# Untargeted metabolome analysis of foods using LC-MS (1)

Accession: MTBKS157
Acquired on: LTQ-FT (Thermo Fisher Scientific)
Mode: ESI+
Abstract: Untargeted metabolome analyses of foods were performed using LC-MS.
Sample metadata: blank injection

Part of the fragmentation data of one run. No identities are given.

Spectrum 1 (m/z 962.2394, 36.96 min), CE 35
  916.210 / 52
  903.719 / 100

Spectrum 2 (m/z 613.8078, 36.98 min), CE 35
  612.307 / 100
  596.044 / 42
  503.210 / 20
  413.296 / 78
  411.344 / 28

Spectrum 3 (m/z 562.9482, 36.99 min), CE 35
  550.742 / 25
  544.870 / 38
  530.374 / 100
  498.147 / 31
  484.657 / 14

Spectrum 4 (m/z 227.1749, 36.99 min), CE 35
  209.163 / 100
  99.938 / 3

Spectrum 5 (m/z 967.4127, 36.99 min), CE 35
  917.167 / 100

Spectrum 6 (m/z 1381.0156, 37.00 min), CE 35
  1372.636 / 59
  704.227 / 100
  446.311 / 77

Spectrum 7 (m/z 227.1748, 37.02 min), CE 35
  209.130 / 100
  100.023 / 3

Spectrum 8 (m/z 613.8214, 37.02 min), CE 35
  501.615 / 100
  482.933 / 51
  471.409 / 44

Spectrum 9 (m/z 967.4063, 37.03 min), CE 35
  948.819 / 38
  925.905 / 37
  920.292 / 100
  888.868 / 38

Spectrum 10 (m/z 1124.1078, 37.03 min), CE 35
  992.313 / 100
  990.184 / 23
  916.795 / 18

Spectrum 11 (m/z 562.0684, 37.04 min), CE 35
  543.803 / 100
  532.328 / 85
  519.115 / 63
  487.154 / 20
  479.365 / 38
  445.040 / 80

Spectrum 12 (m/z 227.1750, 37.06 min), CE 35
  209.141 / 100
  100.060 / 4

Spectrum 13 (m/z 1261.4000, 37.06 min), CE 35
  977.034 / 100
  859.370 / 27
  361.363 / 27

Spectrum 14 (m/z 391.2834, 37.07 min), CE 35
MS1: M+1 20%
  373.898 / 9
  356.923 / 31
  346.999 / 12
  305.010 / 5
  280.121 / 41
  279.073 / 50
  260.915 / 18
  259.959 / 6
  256.169 / 7
  167.928 / 9
  166.821 / 33
  149.972 / 24
  148.932 / 100
  113.921 / 11

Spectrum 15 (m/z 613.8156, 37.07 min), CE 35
  605.840 / 62
  596.055 / 100
  590.506 / 26
  583.829 / 18
  568.485 / 6
  559.591 / 32
  543.500 / 27
  528.138 / 7
  487.471 / 21
  486.259 / 15
  455.902 / 24
  415.043 / 4
  367.308 / 8

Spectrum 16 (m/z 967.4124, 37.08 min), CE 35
  760.487 / 100
  623.968 / 26
  304.213 / 10

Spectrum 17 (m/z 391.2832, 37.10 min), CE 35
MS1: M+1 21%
  373.994 / 10
  356.657 / 5
  347.725 / 3
  346.075 / 13
  321.008 / 3
  311.277 / 12
  280.004 / 43
  261.963 / 7
  260.804 / 19
  259.796 / 14
  167.006 / 28
  149.825 / 21
  148.920 / 100

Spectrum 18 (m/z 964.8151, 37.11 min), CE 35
  955.991 / 100
  857.262 / 94

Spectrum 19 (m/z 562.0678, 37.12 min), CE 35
  544.415 / 45
  541.140 / 18
  515.451 / 60
  512.005 / 100
  492.747 / 19
  345.367 / 25
  240.921 / 93

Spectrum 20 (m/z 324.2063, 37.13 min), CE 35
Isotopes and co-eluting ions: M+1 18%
  268.204 / 100
  212.125 / 2

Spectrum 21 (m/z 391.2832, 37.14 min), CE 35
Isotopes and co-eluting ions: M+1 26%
  375.218 / 28
  374.302 / 9
  357.314 / 8
  280.015 / 90
  279.044 / 50
  261.923 / 54
  261.101 / 27
  259.224 / 6
  183.948 / 5
  175.139 / 8
  168.030 / 49
  166.902 / 38
  150.060 / 88
  148.959 / 100

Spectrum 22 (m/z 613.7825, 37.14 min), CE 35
  605.623 / 100
  596.412 / 20
  595.392 / 42
  593.241 / 14
  586.347 / 46
  576.920 / 11
  568.049 / 19
  567.100 / 9
  548.555 / 13
  547.722 / 10
  540.110 / 9
  509.376 / 10
  433.675 / 11
  229.091 / 11

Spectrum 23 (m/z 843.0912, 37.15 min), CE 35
  825.372 / 100
  629.733 / 64
  427.802 / 31

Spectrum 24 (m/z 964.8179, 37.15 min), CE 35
  884.619 / 100
  824.053 / 35
  485.848 / 44
  309.330 / 62

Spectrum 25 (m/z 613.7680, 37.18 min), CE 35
  596.370 / 73
  595.096 / 28
  586.725 / 74
  573.258 / 86
  567.356 / 97
  565.397 / 33
  551.525 / 100
  540.079 / 45
  534.163 / 86
  505.516 / 77
  432.485 / 53
  357.121 / 23
  325.209 / 26
  255.322 / 26

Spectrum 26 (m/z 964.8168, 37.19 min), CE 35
  951.649 / 100
  947.579 / 20
  893.590 / 23
  873.532 / 27
  404.143 / 12

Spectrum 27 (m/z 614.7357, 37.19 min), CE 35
  606.402 / 59
  597.307 / 73
  595.541 / 12
  577.453 / 32
  556.724 / 100
  552.796 / 52
  540.821 / 30
  494.142 / 18
  470.300 / 46
  456.141 / 25
  355.855 / 23
  343.156 / 58
  210.921 / 16

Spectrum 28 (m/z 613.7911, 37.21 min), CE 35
  572.602 / 61
  498.866 / 100
  305.509 / 27

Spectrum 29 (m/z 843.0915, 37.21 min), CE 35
  395.021 / 100

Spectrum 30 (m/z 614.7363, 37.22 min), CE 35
  605.979 / 79
  597.529 / 61
  595.963 / 38
  579.068 / 35
  562.378 / 100
  504.559 / 41
  502.127 / 51
  497.371 / 23
  422.173 / 50
  359.315 / 51
